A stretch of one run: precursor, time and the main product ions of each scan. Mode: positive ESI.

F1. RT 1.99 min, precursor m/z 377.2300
(123.0494, 711)
(195.0387, 612)
(233.1634, 704)
(289.1929, 1709)
(314.3006, 715)
(317.1695, 2905)
(319.1562, 1915)
(332.2543, 614)
(333.1576, 1096)
(335.2464, 1029)
(341.2038, 1204)
(342.1660, 670)
(359.2050, 10000)
(360.2758, 2600)

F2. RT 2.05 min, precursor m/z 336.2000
(97.0779, 2742)
(101.0331, 2196)
(114.9853, 3513)
(123.0210, 3276)
(138.9785, 1671)
(169.0712, 2050)
(274.0872, 1445)
(277.9556, 1814)
(291.0994, 1760)
(291.9818, 6670)
(300.3222, 1427)
(301.0762, 4512)
(318.1446, 10000)
(319.2086, 9043)

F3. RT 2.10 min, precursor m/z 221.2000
(113.0053, 724)
(125.0668, 850)
(137.1078, 448)
(147.1614, 421)
(158.9004, 556)
(161.0354, 2275)
(163.1401, 3633)
(165.0709, 1183)
(175.1015, 2988)
(177.0459, 580)
(180.0500, 515)
(193.1252, 1403)
(203.1730, 10000)
(204.0305, 717)

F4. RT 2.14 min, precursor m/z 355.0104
(211.1473, 362)
(239.1460, 531)
(247.0939, 1471)
(251.1440, 433)
(267.3011, 827)
(281.2688, 349)
(293.0556, 2769)
(295.1215, 4116)
(297.1855, 372)
(307.8246, 352)
(309.0790, 10000)
(310.1313, 1604)
(311.1185, 4541)
(337.2291, 7969)

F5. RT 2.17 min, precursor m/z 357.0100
(143.0812, 177)
(240.9966, 82)
(247.0920, 1108)
(248.0958, 144)
(252.9968, 201)
(267.0126, 274)
(295.0093, 138)
(295.9929, 248)
(296.9867, 1732)
(310.0088, 215)
(311.0023, 1554)
(313.0184, 148)
(338.9970, 151)
(357.0079, 10000)

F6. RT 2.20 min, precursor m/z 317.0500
(271.0499, 1868)
(289.0606, 10000)
(299.0451, 2325)

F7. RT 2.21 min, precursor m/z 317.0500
(155.0804, 428)
(187.1334, 573)
(188.1810, 501)
(199.2171, 408)
(257.1955, 803)
(258.2610, 580)
(259.2228, 618)
(271.1704, 8340)
(272.1700, 631)
(281.2852, 736)
(286.1807, 396)
(289.0009, 6313)
(299.1582, 10000)
(300.2665, 1281)

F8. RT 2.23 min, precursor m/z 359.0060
(247.1449, 691)
(297.0121, 724)
(298.0193, 558)
(299.0426, 3376)
(312.0791, 664)
(313.0733, 2949)
(314.1189, 745)
(315.1957, 888)
(316.2249, 376)
(323.2444, 1070)
(324.2570, 494)
(340.0795, 1414)
(341.1718, 10000)
(342.1996, 4043)

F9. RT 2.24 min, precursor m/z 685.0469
(392.9623, 1970)
(429.0492, 2452)
(485.2443, 2041)
(577.0858, 4427)
(626.5254, 2199)
(627.3860, 2160)
(639.0480, 10000)
(640.1351, 2163)
(641.1505, 3302)
(649.3832, 1698)
(666.2112, 2914)
(667.2119, 9729)
(668.1940, 3299)
(675.9269, 2574)

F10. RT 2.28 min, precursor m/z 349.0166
(191.1480, 345)
(209.1830, 1236)
(210.1058, 1315)
(215.0638, 480)
(231.1655, 403)
(261.0018, 2057)
(303.2679, 1053)
(304.1118, 401)
(305.0087, 10000)
(313.0871, 635)
(330.2531, 1387)
(331.1966, 3472)
(332.1165, 543)
(340.3646, 2871)

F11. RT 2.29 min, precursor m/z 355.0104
(123.0505, 739)
(293.0922, 1190)
(295.1720, 2335)
(296.2451, 655)
(297.2564, 945)
(309.2573, 2954)
(310.1505, 876)
(311.0928, 1736)
(313.2076, 638)
(319.2270, 1429)
(336.2060, 2666)
(337.2014, 10000)
(338.1120, 947)
(346.2460, 2111)

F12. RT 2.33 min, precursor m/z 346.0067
(112.0993, 3911)
(168.0344, 610)
(186.0085, 771)
(186.0451, 1241)
(199.0165, 1141)
(212.0242, 1476)
(214.0380, 1229)
(214.0524, 1069)
(217.0268, 566)
(229.9982, 958)
(243.0061, 2413)
(258.0293, 10000)
(284.0199, 767)
(302.0180, 4580)

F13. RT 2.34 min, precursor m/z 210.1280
(163.0880, 263)
(177.1696, 285)
(191.1047, 2896)
(192.1125, 10000)
(193.0907, 5181)

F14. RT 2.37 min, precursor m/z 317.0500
(122.0919, 595)
(167.1678, 522)
(255.1546, 712)
(257.1180, 1053)
(259.2679, 1023)
(270.2323, 1259)
(271.2112, 4495)
(272.2466, 654)
(273.1494, 698)
(281.2210, 884)
(289.1670, 1224)
(297.9946, 2544)
(299.1810, 10000)
(300.2372, 2659)

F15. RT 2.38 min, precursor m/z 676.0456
(287.0547, 2927)
(331.0443, 7656)
(384.9621, 1473)
(402.9747, 1940)
(441.0733, 2627)
(442.0215, 2449)
(456.0972, 1876)
(485.0629, 2905)
(486.0111, 10000)
(504.0212, 3264)
(529.0528, 1908)
(544.0767, 2397)
(573.0432, 5459)
(676.0555, 8457)

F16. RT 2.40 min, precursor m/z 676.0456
(456.2207, 1578)
(482.0528, 941)
(500.1186, 577)
(526.1285, 447)
(544.1459, 1454)
(588.1294, 3040)
(613.9854, 1335)
(615.3661, 422)
(632.1059, 10000)
(644.3779, 749)
(657.4158, 737)
(658.4717, 1818)
(659.5667, 731)
(666.7452, 428)

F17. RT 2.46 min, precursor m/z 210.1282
(100.1116, 300)
(146.0190, 348)
(147.1142, 404)
(149.0785, 401)
(150.0850, 1658)
(151.0915, 723)
(160.1096, 374)
(163.1161, 359)
(164.1077, 275)
(164.1426, 285)
(178.1203, 290)
(191.0891, 2323)
(192.0954, 10000)
(193.1016, 4675)

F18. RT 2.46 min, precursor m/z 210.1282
(191.0906, 2900)
(192.0885, 10000)
(193.0809, 5464)

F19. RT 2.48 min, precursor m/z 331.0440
(225.0410, 353)
(249.0888, 1646)
(256.2325, 227)
(269.0587, 1144)
(271.1905, 482)
(285.1885, 210)
(287.0818, 10000)
(287.7975, 322)
(313.2411, 874)

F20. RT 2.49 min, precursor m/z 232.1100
(91.0112, 333)
(96.0533, 1366)
(97.0233, 1021)
(147.0764, 284)
(149.9151, 1700)
(160.1439, 460)
(172.0498, 746)
(173.0540, 575)
(186.1018, 1191)
(186.9850, 803)
(199.2389, 627)
(213.2000, 1443)
(214.1216, 10000)
(215.0779, 8755)

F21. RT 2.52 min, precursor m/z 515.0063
(104.9920, 3428)
(186.9953, 10000)
(268.9983, 4995)

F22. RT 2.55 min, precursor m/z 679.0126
(104.9919, 1138)
(186.9951, 4771)
(268.9980, 10000)

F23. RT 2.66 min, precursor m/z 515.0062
(104.9920, 3435)
(186.9952, 10000)
(268.9982, 4912)

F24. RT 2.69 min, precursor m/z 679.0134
(104.9919, 1135)
(186.9951, 4817)
(268.9980, 10000)

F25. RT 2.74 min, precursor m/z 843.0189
(432.9872, 302)
(515.0004, 3352)
(597.0295, 868)
(677.7828, 528)
(679.0153, 10000)
(760.9686, 4028)

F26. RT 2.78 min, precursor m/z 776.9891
(448.8842, 801)
(515.0691, 612)
(530.9279, 1825)
(597.0293, 592)
(611.3981, 501)
(612.9216, 10000)
(679.0593, 934)
(694.9160, 4722)
(719.0635, 527)
(733.0640, 363)

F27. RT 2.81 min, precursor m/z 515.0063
(104.9920, 3267)
(186.9952, 10000)
(268.9982, 4600)

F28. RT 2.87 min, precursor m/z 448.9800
(128.9534, 568)
(144.9271, 424)
(147.1165, 247)
(186.9945, 204)
(195.1010, 414)
(202.9692, 428)
(260.9921, 1766)
(337.0233, 3208)
(367.2238, 207)
(393.0858, 10000)

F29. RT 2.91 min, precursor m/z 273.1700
(133.0660, 5264)
(163.1148, 350)
(177.2109, 284)
(190.9178, 637)
(198.1785, 219)
(199.1795, 298)
(227.2800, 4434)
(229.2833, 397)
(231.1790, 294)
(241.2112, 566)
(255.2721, 10000)
(256.1985, 1304)

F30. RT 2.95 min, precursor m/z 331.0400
(181.0647, 877)
(183.0440, 500)
(186.0579, 431)
(199.0753, 406)
(207.0438, 1368)
(225.0545, 5734)
(227.0338, 440)
(243.0650, 2236)
(251.0336, 1354)
(261.0757, 321)
(269.0443, 5296)
(271.0235, 443)
(287.0548, 10000)
(305.0649, 420)

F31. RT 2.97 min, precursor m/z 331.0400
(225.1182, 444)
(269.0282, 1107)
(271.0887, 498)
(285.2131, 449)
(287.0552, 10000)
(295.1939, 207)
(312.1416, 226)
(313.1154, 1322)
(314.1773, 351)

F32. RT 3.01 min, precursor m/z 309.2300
(59.0717, 954)
(101.1014, 1281)
(116.9910, 8945)
(123.0287, 1392)
(175.0408, 7739)
(193.1225, 2754)
(221.2001, 1005)
(233.1051, 3220)
(249.0477, 2769)
(251.1104, 4292)
(263.1823, 1405)
(267.1587, 896)
(273.1750, 1487)
(291.1316, 10000)

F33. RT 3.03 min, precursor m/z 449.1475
(147.1168, 241)
(260.9922, 1688)
(337.0232, 5322)
(393.0858, 10000)
(449.1445, 2134)

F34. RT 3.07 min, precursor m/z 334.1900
(97.0526, 4387)
(101.0700, 5898)
(109.0118, 2544)
(111.1172, 2108)
(112.9535, 4465)
(115.0343, 4143)
(149.0891, 2893)
(167.0752, 3367)
(169.0424, 3198)
(171.1100, 5239)
(271.0653, 2109)
(299.2253, 2159)
(316.3308, 5869)
(317.1986, 10000)

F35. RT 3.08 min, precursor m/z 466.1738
(117.9758, 1485)
(133.0729, 1221)
(135.1087, 1298)
(139.0025, 1437)
(141.0861, 1151)
(164.1082, 1614)
(165.0818, 1357)
(197.9702, 1090)
(248.9132, 1226)
(304.1605, 1431)
(337.0228, 2599)
(393.0862, 10000)
(411.0428, 1328)
(431.4967, 1320)

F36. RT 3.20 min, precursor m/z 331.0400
(181.0647, 620)
(183.0442, 327)
(186.0580, 294)
(199.0752, 360)
(207.0438, 941)
(225.0546, 4553)
(227.0338, 371)
(243.0651, 1895)
(251.0336, 1043)
(269.0444, 4336)
(271.0235, 397)
(287.0549, 10000)
(305.0652, 420)
(331.0446, 5361)

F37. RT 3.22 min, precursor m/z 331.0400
(169.0423, 276)
(225.0867, 548)
(243.0269, 275)
(253.0531, 420)
(268.9628, 1005)
(270.1447, 360)
(271.1652, 945)
(273.1246, 256)
(285.1389, 339)
(287.0478, 10000)
(295.1918, 329)
(299.2082, 258)
(313.2248, 2913)
(314.1064, 743)

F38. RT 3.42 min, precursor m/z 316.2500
(85.0169, 1819)
(155.1622, 1118)
(187.2057, 324)
(188.1116, 347)
(239.1286, 1401)
(256.1290, 265)
(257.2091, 10000)
(270.3062, 209)
(271.2390, 246)
(272.2138, 253)
(281.1593, 313)
(298.3256, 1196)
(299.1916, 3689)

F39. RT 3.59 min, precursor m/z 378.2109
(97.0643, 10000)
(99.0437, 9029)
(101.0590, 5018)
(113.0592, 3880)
(115.0749, 6044)
(123.0806, 9029)
(139.0766, 3908)
(141.0905, 5377)
(166.1980, 3781)
(198.2543, 3565)
(206.1548, 5313)
(209.2255, 3687)
(360.1165, 5787)
(360.2200, 3537)

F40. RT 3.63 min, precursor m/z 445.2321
(156.9248, 216)
(253.1494, 845)
(271.1273, 10000)
(285.1397, 264)
(399.2281, 1711)
(409.2453, 779)
(427.2668, 2869)
(428.2498, 645)
(429.1761, 296)

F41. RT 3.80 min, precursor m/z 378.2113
(95.0860, 4002)
(97.0644, 9230)
(99.0441, 6480)
(113.0595, 4753)
(115.0753, 7765)
(123.0802, 6039)
(137.0957, 3954)
(141.0906, 6730)
(206.1536, 10000)
(300.3033, 3074)
(346.3473, 7713)
(360.1035, 3565)
(360.1844, 4910)
(360.2632, 3133)

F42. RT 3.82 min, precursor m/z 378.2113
(97.0726, 1147)
(99.0864, 1636)
(101.0675, 1782)
(112.9638, 1753)
(115.0466, 2208)
(155.1565, 1283)
(157.0455, 1592)
(248.2408, 1520)
(315.2766, 1066)
(318.2133, 1252)
(342.1446, 2244)
(346.3991, 10000)
(360.2492, 6270)
(361.2309, 2654)

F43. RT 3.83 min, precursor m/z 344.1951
(133.0847, 2885)
(141.1752, 1982)
(151.9484, 2439)
(169.0868, 2556)
(241.2345, 3174)
(256.0334, 5390)
(256.1256, 2802)
(262.9256, 2442)
(281.1380, 4158)
(284.1938, 8794)
(285.2069, 10000)

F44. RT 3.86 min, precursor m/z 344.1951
(139.0514, 362)
(169.0514, 358)
(197.0894, 344)
(241.2129, 576)
(267.2099, 388)
(281.2491, 602)
(284.1780, 831)
(285.2027, 1170)
(286.1706, 1951)
(299.3048, 825)
(300.1616, 581)
(309.1299, 1160)
(326.1899, 2786)
(327.1859, 10000)

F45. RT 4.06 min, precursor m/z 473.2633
(267.1966, 1049)
(283.2100, 1088)
(341.2578, 1140)
(343.1816, 1151)
(385.2506, 1622)
(413.3246, 2396)
(415.2957, 2087)
(419.4167, 1074)
(437.1833, 2742)
(438.4223, 1002)
(454.5410, 1696)
(455.4195, 10000)
(456.4539, 2776)
(467.3464, 1140)

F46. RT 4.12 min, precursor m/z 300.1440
(123.1506, 250)
(145.1007, 345)
(156.1793, 250)
(188.0399, 253)
(195.1750, 336)
(212.2428, 530)
(222.0583, 332)
(227.2665, 282)
(241.1884, 408)
(254.3114, 861)
(255.3015, 439)
(265.3044, 823)
(281.3274, 283)
(283.1895, 10000)

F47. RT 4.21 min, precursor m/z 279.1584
(95.0852, 1828)
(109.1010, 1870)
(121.1011, 1255)
(123.0803, 1703)
(123.1169, 1285)
(137.0959, 2307)
(149.0233, 3007)
(149.1323, 1005)
(219.1376, 1130)
(233.1538, 1269)
(261.1484, 1549)
(261.1845, 1513)
(261.2209, 1850)
(279.1569, 10000)

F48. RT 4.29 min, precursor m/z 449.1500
(147.1160, 923)
(177.0678, 350)
(260.9920, 5654)
(337.0231, 2472)
(391.1054, 1048)
(392.1097, 5917)
(393.0781, 5981)
(393.1158, 10000)
(413.3391, 361)
(428.2169, 214)
(430.3391, 418)
(431.3117, 348)
(431.3431, 201)

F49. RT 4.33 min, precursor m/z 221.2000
(111.0600, 555)
(125.1362, 568)
(135.0737, 391)
(149.0909, 803)
(157.0418, 373)
(159.1884, 530)
(161.1213, 2257)
(163.0664, 1047)
(175.2264, 2368)
(179.0500, 2456)
(186.1511, 355)
(193.1743, 1465)
(203.1565, 10000)
(203.9393, 408)

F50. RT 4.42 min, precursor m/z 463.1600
(147.1170, 308)
(275.0074, 2096)
(351.0385, 1853)
(407.1010, 10000)
(463.1616, 4822)

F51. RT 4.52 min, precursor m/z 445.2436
(123.0411, 1706)
(181.0845, 1923)
(183.0607, 1912)
(197.0793, 2054)
(223.0938, 1635)
(271.2059, 3929)
(313.1606, 2372)
(343.2616, 1833)
(381.3102, 2495)
(385.3092, 3953)
(399.3253, 3680)
(409.3081, 3986)
(427.3192, 8837)
(445.2487, 10000)

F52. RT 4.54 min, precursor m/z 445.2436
(271.1932, 692)
(313.2365, 1241)
(315.2084, 665)
(331.1777, 676)
(357.1375, 676)
(385.1976, 1134)
(399.2488, 1180)
(401.2758, 858)
(409.1566, 2952)
(426.4400, 770)
(427.2608, 10000)
(428.1542, 4045)
(429.1179, 3408)
(436.7611, 655)

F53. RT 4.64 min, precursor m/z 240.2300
(100.1158, 3228)
(136.0406, 605)
(155.1600, 754)
(164.1171, 1516)
(181.1316, 10000)
(184.1065, 614)
(194.1830, 814)
(198.1191, 765)
(199.0267, 1107)
(203.9930, 717)
(205.1262, 1155)
(212.1970, 659)
(222.1976, 4944)
(223.1973, 2329)

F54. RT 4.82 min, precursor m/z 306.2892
(125.1323, 639)
(169.1259, 734)
(183.0930, 591)
(185.0780, 593)
(207.1462, 530)
(225.2449, 908)
(243.0644, 1948)
(246.3068, 647)
(248.1453, 497)
(264.0877, 547)
(265.0771, 587)
(271.1721, 842)
(288.2101, 6870)
(289.1850, 10000)

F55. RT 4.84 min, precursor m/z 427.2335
(128.9353, 1473)
(185.1030, 1757)
(269.1328, 5854)
(287.2970, 1710)
(295.2816, 1453)
(297.2466, 1808)
(315.2268, 2710)
(334.1476, 2534)
(353.2874, 1635)
(367.0988, 3508)
(369.2446, 1775)
(391.3744, 2026)
(409.3580, 10000)
(410.3722, 3142)

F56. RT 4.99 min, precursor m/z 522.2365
(347.3853, 950)
(372.2848, 371)
(392.1696, 394)
(422.0557, 1615)
(422.9813, 508)
(449.1233, 10000)
(462.2515, 480)
(464.1301, 470)
(466.2311, 1244)
(486.4687, 538)
(487.4191, 569)
(503.6088, 4182)
(504.5638, 5376)
(505.3225, 2673)

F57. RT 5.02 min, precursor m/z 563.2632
(433.3222, 1195)
(475.3911, 923)
(487.4529, 705)
(489.1888, 895)
(503.2338, 3718)
(504.2855, 692)
(505.3082, 1700)
(507.2784, 10000)
(517.5807, 967)
(519.1105, 765)
(527.1986, 1219)
(544.4551, 2072)
(545.3800, 6704)
(546.3932, 915)

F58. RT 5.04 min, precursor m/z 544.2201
(393.0887, 5137)
(444.0991, 5449)
(449.1848, 10000)
(478.2385, 1144)
(484.2195, 782)
(487.1662, 1049)
(488.1485, 5801)
(499.4263, 812)
(508.2925, 789)
(509.3847, 1976)
(525.4295, 947)
(526.3265, 2457)
(527.4097, 5273)
(535.5208, 994)

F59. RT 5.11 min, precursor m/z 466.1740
(184.0763, 210)
(405.4196, 368)
(406.2880, 359)
(429.4249, 629)
(430.4015, 788)
(431.3243, 219)
(447.4262, 2512)
(448.4586, 4497)
(449.2318, 10000)

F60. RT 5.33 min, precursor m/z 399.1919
(199.0603, 1624)
(255.2132, 401)
(267.2974, 259)
(299.2122, 10000)
(311.3636, 329)
(339.2778, 414)
(343.1724, 2529)
(353.3431, 322)
(363.4318, 295)
(381.3518, 1978)
(382.3544, 231)

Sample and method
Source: Homo sapiens
Instrument: LTQ Velos ETD
Study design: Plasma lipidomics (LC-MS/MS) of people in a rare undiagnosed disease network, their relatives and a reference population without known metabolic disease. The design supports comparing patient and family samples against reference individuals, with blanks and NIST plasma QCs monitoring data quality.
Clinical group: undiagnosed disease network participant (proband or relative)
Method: LC-MS/MS lipidomics positive mode
Material: blood plasma
Title: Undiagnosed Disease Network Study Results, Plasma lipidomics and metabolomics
